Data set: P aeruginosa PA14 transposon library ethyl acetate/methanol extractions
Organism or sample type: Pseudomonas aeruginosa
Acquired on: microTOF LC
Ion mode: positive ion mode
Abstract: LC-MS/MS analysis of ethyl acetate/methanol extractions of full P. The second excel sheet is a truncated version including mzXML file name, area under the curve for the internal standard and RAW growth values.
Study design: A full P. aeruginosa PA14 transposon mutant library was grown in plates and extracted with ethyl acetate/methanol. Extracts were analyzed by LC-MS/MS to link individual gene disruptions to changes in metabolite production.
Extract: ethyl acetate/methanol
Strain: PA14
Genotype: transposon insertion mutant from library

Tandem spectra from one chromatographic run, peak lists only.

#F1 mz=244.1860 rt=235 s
msms:
  130.0706: 3.22
  145.0576: 1.35
  146.0631: 1.84
  158.0610: 3.58
  159.0718: 100.00
  160.0758: 12.13
  161.0761: 1.32
  172.0804: 36.09
  173.0827: 6.97
  175.0623: 1.05
  184.0803: 2.25
  186.0639: 2.77
  242.1571: 1.56

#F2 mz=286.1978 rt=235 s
msms:
  130.0690: 21.10
  146.0619: 16.42
  147.0742: 21.10
  158.0611: 15.63
  159.0702: 100.00
  162.0619: 24.24
  172.0779: 44.57
  174.0556: 17.58
  175.0638: 80.48
  184.0813: 40.64
  185.0886: 19.54
  185.1810: 14.46
  186.0633: 27.36
  188.0737: 44.93
  198.0962: 67.59
  199.0930: 19.93
  201.1058: 18.76
  202.0831: 26.57
  210.0964: 14.07
  212.1164: 27.74
  215.0901: 15.63
  226.1224: 16.42

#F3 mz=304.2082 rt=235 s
msms:
  146.0544: 6.37
  158.0625: 10.33
  159.0783: 15.60
  160.1046: 7.25
  173.0809: 4.61
  174.0593: 5.05
  176.0737: 6.59
  184.0764: 12.30
  188.0721: 4.17
  196.0755: 4.17
  197.0854: 5.71
  198.0962: 28.78
  205.0755: 6.81
  214.0816: 10.77
  226.1287: 5.93
  234.1839: 8.79
  286.1859: 100.00
  287.1838: 11.21
  302.1794: 4.17

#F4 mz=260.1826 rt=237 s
msms:
  130.0665: 4.17
  133.0568: 2.26
  144.0503: 3.91
  146.0644: 8.07
  147.0712: 15.12
  148.0732: 2.07
  158.0620: 9.78
  159.0711: 38.56
  160.0739: 7.89
  161.0497: 2.68
  162.0567: 12.44
  172.0787: 13.03
  173.0847: 3.16
  174.0575: 2.83
  175.0672: 100.00
  176.0697: 15.03
  186.0928: 18.59
  188.0740: 20.30
  189.0801: 3.76
  200.1106: 4.38
  214.1300: 3.89
  258.1805: 3.65

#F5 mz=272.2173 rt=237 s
msms:
  145.0503: 2.60
  146.0635: 2.81
  158.0658: 2.60
  159.0710: 49.23
  160.0759: 10.06
  168.0866: 10.47
  172.0783: 42.23
  173.0808: 4.65
  175.0672: 8.97
  183.0684: 2.33
  184.0797: 67.31
  185.0860: 23.54
  186.0958: 12.53
  188.0699: 2.88
  196.0751: 2.12
  198.0906: 6.16
  199.1055: 4.31
  200.0853: 3.01
  214.1185: 5.06
  225.2282: 3.01
  227.9340: 2.26
  270.1875: 100.00

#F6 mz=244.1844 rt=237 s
msms:
  117.0585: 9.01
  154.0648: 8.71
  158.0576: 10.81
  159.0716: 100.00
  160.0709: 12.01
  161.0737: 7.21
  172.0790: 41.45
  175.0612: 9.01
  176.0747: 7.21
  184.0807: 23.13
  185.0818: 13.52
  186.0619: 51.37
  202.0890: 14.42
  242.1516: 26.73

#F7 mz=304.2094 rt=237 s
msms:
  112.0513: 2.95
  130.0629: 3.88
  132.0513: 2.78
  144.0428: 3.46
  159.0715: 18.88
  160.0748: 4.97
  172.0716: 4.97
  174.0556: 3.79
  175.0681: 8.43
  183.0725: 5.48
  184.0847: 2.53
  185.0832: 6.16
  192.0703: 2.70
  198.0941: 12.48
  202.0965: 2.70
  210.0988: 2.53
  211.0052: 2.61
  268.1690: 3.46
  284.2060: 2.61
  286.1868: 100.00
  287.1900: 15.43
  302.1850: 4.05

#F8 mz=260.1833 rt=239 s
msms:
  130.0697: 3.39
  144.0470: 3.03
  146.0626: 7.08
  147.0696: 4.82
  158.0638: 13.24
  159.0720: 100.00
  160.0750: 9.82
  162.0579: 17.29
  163.0609: 1.94
  172.0789: 25.07
  173.0857: 6.32
  175.0663: 31.04
  176.0722: 4.98
  184.0776: 1.37
  186.0951: 36.33
  187.0973: 3.80
  188.0735: 8.14
  189.0808: 1.99
  200.1114: 4.29
  214.1262: 3.31
  242.1566: 3.61
  258.1840: 1.38

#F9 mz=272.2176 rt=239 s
msms:
  145.0541: 5.45
  146.0641: 3.42
  158.9706: 3.33
  159.0705: 100.00
  160.0727: 7.39
  161.0815: 3.70
  168.0840: 11.10
  172.0784: 73.57
  173.0840: 21.64
  174.0764: 3.05
  175.0646: 8.97
  182.0966: 3.23
  183.0732: 4.71
  184.0785: 65.72
  185.0859: 56.85
  186.0951: 20.98
  188.0795: 6.20
  198.0974: 13.04
  199.1033: 5.73
  200.1060: 3.23
  232.7611: 3.05
  270.1898: 89.17

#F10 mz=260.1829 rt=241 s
msms:
  104.0487: 1.84
  130.0667: 2.76
  133.0552: 1.60
  146.0636: 18.23
  147.0723: 22.68
  148.0721: 2.02
  158.0654: 5.64
  159.0718: 40.79
  160.0764: 4.45
  162.0567: 9.44
  172.0791: 18.28
  173.0834: 3.57
  174.0605: 2.63
  175.0673: 100.00
  176.0712: 14.65
  186.0908: 16.32
  187.0970: 2.54
  188.0740: 20.88
  189.0804: 3.03
  200.1069: 1.66
  214.1247: 3.39
  258.1810: 7.07

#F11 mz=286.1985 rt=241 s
msms:
  111.0817: 15.57
  146.0641: 26.99
  147.0657: 16.27
  158.0599: 25.61
  159.0699: 100.00
  160.0718: 19.39
  162.0560: 50.89
  172.0771: 33.23
  173.0841: 22.49
  174.0562: 26.99
  175.0656: 56.06
  176.0743: 35.30
  184.0816: 44.65
  186.0802: 15.93
  188.0717: 23.54
  198.0940: 74.41
  200.1032: 15.57
  201.0750: 15.57
  212.1085: 26.31
  226.1282: 20.42
  240.1442: 31.50
  284.2019: 21.45

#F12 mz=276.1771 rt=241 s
msms:
  104.0552: 4.45
  117.0723: 4.32
  118.9488: 3.81
  132.0843: 3.43
  146.0582: 10.68
  147.0662: 12.32
  156.0810: 4.06
  159.0694: 6.99
  163.0536: 4.45
  172.0788: 16.26
  174.0612: 6.61
  175.0656: 100.00
  176.0696: 6.73
  177.0741: 3.31
  186.0909: 4.45
  188.0753: 17.66
  191.0644: 3.43
  200.1393: 4.70
  202.0915: 14.87
  230.1334: 4.32
  273.2074: 10.93
  274.1833: 59.08
